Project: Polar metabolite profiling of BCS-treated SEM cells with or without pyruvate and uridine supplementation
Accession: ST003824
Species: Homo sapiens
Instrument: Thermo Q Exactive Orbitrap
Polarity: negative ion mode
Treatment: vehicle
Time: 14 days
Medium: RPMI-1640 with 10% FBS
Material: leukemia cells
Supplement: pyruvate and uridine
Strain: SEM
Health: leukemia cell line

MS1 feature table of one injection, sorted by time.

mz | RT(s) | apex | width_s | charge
139.005 | 386 | 7.0e4 | 12 | -
333.019 | 386 | 6.7e4 | 12 | -
133.014 | 386 | 6.5e4 | 7 | -
362.945 | 387 | 1.3e5 | 13 | -
350.975 | 387 | 1.2e6 | 3 | 1
122.991 | 387 | 5.3e5 | 6 | -
273.976 | 387 | 2.6e5 | 3 | -
151.981 | 387 | 2.1e5 | 7 | -
88.988 | 387 | 2.0e5 | 10 | -
303.974 | 387 | 1.9e5 | 3 | -
395.176 | 387 | 1.4e5 | 16 | -
261.980 | 387 | 1.4e5 | 6 | -
277.943 | 387 | 1.4e5 | 4 | -
426.057 | 387 | 1.3e5 | 4 | -
599.019 | 387 | 1.2e5 | 5 | -
382.982 | 387 | 1.0e5 | 10 | -
207.014 | 387 | 9.5e4 | 15 | -
250.145 | 387 | 7.8e4 | 51 | -
269.248 | 387 | 7.5e4 | 12 | -
94.996 | 387 | 7.3e4 | 6 | -
185.118 | 387 | 7.1e4 | 9 | -
154.057 | 389 | 7.0e5 | 18 | -
90.750 | 389 | 6.9e4 | 30 | -
246.018 | 390 | 3.4e5 | 33 | -
80.780 | 390 | 2.4e5 | 15 | -
148.044 | 390 | 2.1e5 | 9 | -
770.962 | 390 | 1.3e5 | 24 | -
213.186 | 390 | 8.2e4 | 36 | -
274.893 | 390 | 7.9e4 | 26 | -
217.020 | 392 | 9.2e5 | 64 | 1
275.001 | 392 | 2.4e5 | 33 | -
84.332 | 392 | 1.2e5 | 12 | -
561.987 | 392 | 1.2e5 | 12 | -
233.015 | 392 | 8.8e4 | 4 | -
288.033 | 392 | 8.8e4 | 12 | -
154.995 | 392 | 8.2e4 | 6 | -
152.035 | 392 | 8.0e4 | 27 | -
317.043 | 392 | 7.6e4 | 10 | -
565.020 | 392 | 7.1e4 | 6 | -
748.980 | 393 | 3.2e5 | 34 | -
277.018 | 393 | 3.0e5 | 31 | -
425.988 | 393 | 1.8e5 | 15 | -
721.001 | 393 | 8.2e4 | 6 | -
782.948 | 393 | 8.0e4 | 7 | -
275.028 | 395 | 1.8e5 | 7 | -
170.019 | 395 | 1.1e5 | 6 | -
159.066 | 395 | 8.9e4 | 24 | -
200.986 | 395 | 7.4e4 | 18 | -
108.003 | 396 | 1.5e5 | 6 | -
715.015 | 396 | 1.1e5 | 18 | -
216.030 | 396 | 1.0e5 | 9 | -
134.046 | 396 | 8.3e4 | 9 | -
153.990 | 396 | 8.2e4 | 6 | -
460.900 | 397 | 1.3e5 | 43 | -
553.003 | 398 | 8.4e5 | 39 | -
116.983 | 398 | 1.2e5 | 21 | -
173.082 | 398 | 7.9e4 | 36 | -
518.016 | 398 | 7.7e4 | 18 | -
226.012 | 398 | 7.3e4 | 23 | -
159.102 | 398 | 7.2e4 | 6 | -
229.986 | 399 | 7.4e5 | 3 | -
308.981 | 399 | 6.1e5 | 3 | 1
394.992 | 399 | 4.5e5 | 7 | -
276.987 | 399 | 3.1e5 | 3 | -
122.991 | 399 | 2.4e5 | 5 | -
394.986 | 399 | 2.2e5 | 7 | -
275.979 | 399 | 1.3e5 | 3 | -
84.332 | 399 | 1.2e5 | 8 | -
394.754 | 399 | 8.7e4 | 7 | -
176.028 | 399 | 8.1e4 | 12 | -
349.014 | 399 | 7.7e4 | 20 | -
143.035 | 399 | 7.5e4 | 23 | -
395.008 | 400 | 2.9e5 | 21 | -
330.047 | 400 | 1.8e5 | 2 | -
394.923 | 400 | 1.8e5 | 8 | -
398.965 | 400 | 1.5e5 | 8 | -
749.983 | 401 | 1.4e5 | 21 | -
169.087 | 401 | 8.5e4 | 23 | -
98.025 | 402 | 1.2e5 | 17 | -
554.008 | 404 | 2.1e5 | 32 | -
80.780 | 404 | 1.8e5 | 9 | -
372.971 | 404 | 1.5e5 | 83 | -
131.035 | 404 | 1.0e5 | 23 | -
129.030 | 404 | 8.9e4 | 47 | -
335.000 | 404 | 8.4e4 | 15 | -
118.041 | 404 | 6.5e4 | 18 | -
293.997 | 404 | 6.5e4 | 11 | -
134.046 | 405 | 9.6e4 | 15 | -
177.092 | 405 | 7.4e4 | 20 | -
150.042 | 407 | 1.4e5 | 14 | -
144.111 | 407 | 1.1e5 | 27 | -
334.995 | 407 | 9.3e4 | 17 | -
721.001 | 407 | 8.3e4 | 17 | -
199.098 | 407 | 7.9e4 | 20 | -
109.040 | 407 | 6.8e4 | 11 | -
111.009 | 408 | 1.6e6 | 6 | -
197.977 | 408 | 1.2e5 | 12 | -
427.940 | 408 | 8.0e4 | 6 | -
153.990 | 410 | 8.1e4 | 8 | -
136.040 | 411 | 2.4e5 | 130 | -
113.991 | 411 | 8.1e4 | 14 | -
157.051 | 411 | 7.5e4 | 24 | -
210.034 | 411 | 7.1e4 | 23 | -
103.040 | 411 | 7.0e4 | 17 | -
313.004 | 411 | 6.6e4 | 14 | -
87.009 | 414 | 1.0e6 | 6 | -
115.040 | 414 | 2.7e5 | 130 | -
335.038 | 414 | 7.9e4 | 14 | -
141.017 | 414 | 6.9e4 | 15 | -
119.035 | 416 | 1.3e5 | 18 | -
405.028 | 416 | 9.1e4 | 18 | -
98.743 | 419 | 1.3e6 | 6 | -
426.937 | 419 | 1.3e6 | 3 | 1
273.999 | 419 | 1.1e6 | 3 | -
302.051 | 419 | 1.1e6 | 3 | -
408.060 | 419 | 9.2e5 | 8 | 1
416.947 | 419 | 7.6e5 | 3 | 1
380.985 | 419 | 7.4e5 | 3 | -
364.052 | 419 | 6.8e5 | 3 | 1
427.053 | 419 | 5.9e5 | 3 | -
398.956 | 419 | 5.7e5 | 3 | 1
274.056 | 419 | 5.0e5 | 4 | -
277.943 | 419 | 4.8e5 | 4 | -
185.968 | 419 | 4.2e5 | 6 | -
130.087 | 419 | 4.1e5 | 6 | -
363.037 | 419 | 3.8e5 | 3 | -
148.994 | 419 | 3.6e5 | 6 | -
320.062 | 419 | 3.6e5 | 3 | -
120.999 | 419 | 3.5e5 | 6 | -
137.104 | 419 | 3.5e5 | 6 | -
321.000 | 419 | 3.5e5 | 3 | -
375.037 | 419 | 3.3e5 | 5 | -
406.042 | 419 | 3.3e5 | 3 | -
426.069 | 419 | 3.1e5 | 3 | -
274.980 | 419 | 2.8e5 | 5 | -
594.977 | 419 | 2.6e5 | 3 | -
207.014 | 419 | 2.5e5 | 5 | -
352.970 | 419 | 2.5e5 | 5 | -
584.975 | 419 | 2.4e5 | 5 | -
106.996 | 419 | 2.4e5 | 8 | -
382.064 | 419 | 2.1e5 | 3 | -
407.027 | 419 | 2.1e5 | 3 | -
425.003 | 419 | 2.0e5 | 4 | -
407.062 | 419 | 1.9e5 | 12 | -
424.056 | 419 | 1.8e5 | 5 | -
410.958 | 419 | 1.7e5 | 5 | -
135.971 | 419 | 1.6e5 | 63 | -
270.101 | 419 | 1.6e5 | 48 | -
156.001 | 419 | 1.6e5 | 6 | -
272.040 | 419 | 1.5e5 | 4 | -
625.951 | 419 | 1.5e5 | 3 | -
164.989 | 419 | 1.4e5 | 6 | -
405.048 | 419 | 1.4e5 | 3 | -
292.067 | 419 | 1.3e5 | 5 | -
146.017 | 419 | 1.3e5 | 8 | -
256.046 | 419 | 1.2e5 | 6 | -
197.997 | 419 | 1.2e5 | 8 | -
362.040 | 419 | 9.9e4 | 5 | -
347.043 | 419 | 9.8e4 | 5 | -
244.007 | 419 | 9.7e4 | 5 | -
381.078 | 419 | 9.5e4 | 5 | -
217.016 | 419 | 9.1e4 | 6 | -
172.958 | 419 | 8.7e4 | 24 | -
113.024 | 419 | 8.6e4 | 23 | -
182.988 | 419 | 6.9e4 | 20 | -
379.067 | 419 | 6.6e4 | 6 | -
343.029 | 420 | 7.5e4 | 17 | -
254.999 | 420 | 6.9e4 | 9 | -
423.038 | 422 | 7.9e4 | 18 | -
181.012 | 422 | 7.3e4 | 8 | -
365.036 | 423 | 1.0e6 | 24 | 1
356.998 | 423 | 1.9e5 | 27 | 1
175.013 | 423 | 1.0e5 | 11 | -
98.025 | 423 | 8.5e4 | 9 | -
210.034 | 423 | 7.1e4 | 12 | -
71.014 | 425 | 2.6e5 | 8 | -
141.017 | 425 | 1.1e5 | 11 | -
217.003 | 425 | 6.4e4 | 11 | -
229.986 | 426 | 1.7e5 | 3 | -
394.938 | 426 | 1.4e5 | 8 | -
103.004 | 426 | 7.1e4 | 9 | -
130.998 | 426 | 7.0e4 | 8 | -
292.031 | 426 | 6.9e4 | 9 | -
355.052 | 428 | 4.1e5 | 8 | 1
320.062 | 428 | 6.3e5 | 6 | 1
201.025 | 428 | 4.3e5 | 26 | -
337.041 | 428 | 1.4e5 | 8 | -
302.052 | 429 | 5.8e5 | 6 | 1
790.942 | 429 | 3.9e5 | 6 | -
110.025 | 429 | 2.5e5 | 145 | -
782.949 | 429 | 1.8e5 | 7 | -
338.073 | 429 | 1.1e5 | 7 | -
111.020 | 429 | 8.8e4 | 12 | -
103.040 | 429 | 6.4e4 | 11 | -
340.991 | 431 | 4.3e5 | 6 | -
382.965 | 431 | 3.9e5 | 18 | 1
364.954 | 431 | 3.5e5 | 7 | -
323.062 | 431 | 3.3e5 | 11 | -
351.959 | 431 | 3.0e5 | 7 | -
595.975 | 431 | 1.3e5 | 5 | -
